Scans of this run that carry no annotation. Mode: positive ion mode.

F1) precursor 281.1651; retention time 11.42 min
m/z	relative abundance [%]
149.0225	55
150.0256	83
151.0274	100
206.0881	8
207.0903	20
281.1648	24

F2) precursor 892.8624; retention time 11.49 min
m/z	relative abundance [%]
323.0995	6
549.4798	8
577.5275	24
579.5339	7
591.5394	21
592.5328	12
593.5514	36
593.5859	48
604.5304	7
605.5228	6
605.5507	7
619.5433	6
619.6041	100
621.6204	37
647.6312	32
827.6607	23
857.7064	23
875.8252	14

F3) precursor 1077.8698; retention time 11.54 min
m/z	relative abundance [%]
995.8937	17
1019.8885	54
1077.8601	100

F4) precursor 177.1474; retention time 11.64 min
m/z	relative abundance [%]
59.0505	78
98.9750	33
101.0945	5
117.0726	6
118.0865	8
119.0208	14
119.0297	16
130.0709	4
134.0982	15
135.0252	4
136.0736	4
149.0251	12
149.0395	4
159.0313	18
159.0994	9
177.1443	100

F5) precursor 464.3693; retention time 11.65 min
m/z	relative abundance [%]
74.0976	100
102.1320	5
149.0238	13
343.0139	44
403.9708	8
431.0721	39
447.1161	45
447.1435	14
447.4032	25

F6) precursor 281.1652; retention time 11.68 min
m/z	relative abundance [%]
149.0234	53
150.0257	82
151.0282	100
205.0874	5
206.0884	8
207.0904	18
281.1648	20

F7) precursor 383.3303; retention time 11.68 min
m/z	relative abundance [%]
301.1397	100
383.3300	76

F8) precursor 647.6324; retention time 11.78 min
m/z	relative abundance [%]
57.0697	1
71.0873	1
85.1015	1
141.1607	1
291.1136	1
347.1877	1
441.2765	1
441.2934	1
549.4752	1
591.3812	1
591.4092	1
645.5604	1
647.6333	100

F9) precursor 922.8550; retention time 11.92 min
m/z	relative abundance [%]
577.5224	5
621.5636	6
623.5701	100
649.5926	39

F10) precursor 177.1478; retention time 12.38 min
m/z	relative abundance [%]
59.0511	100
98.9747	32
101.0964	19
117.0886	6
119.0261	24
121.0282	5
131.0849	5
133.0714	4
134.0949	17
135.0376	5
135.0882	4
147.0918	7
149.0236	28
159.0307	13
159.0856	5
159.1377	7

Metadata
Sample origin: Homo sapiens
Sample: genotype: PNPLA3 I148M variant overexpression; medium: delipidated serum DMEM; material: HuH-7_Lok liver cell line cells; strain: HuH-7_Lok; dose: 200 µM oleate for 24 h; treatment: BSA-oleate
Dataset: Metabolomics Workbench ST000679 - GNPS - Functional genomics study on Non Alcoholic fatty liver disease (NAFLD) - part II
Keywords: Metabolomics Workbench, ST000679, MS analysis
Repository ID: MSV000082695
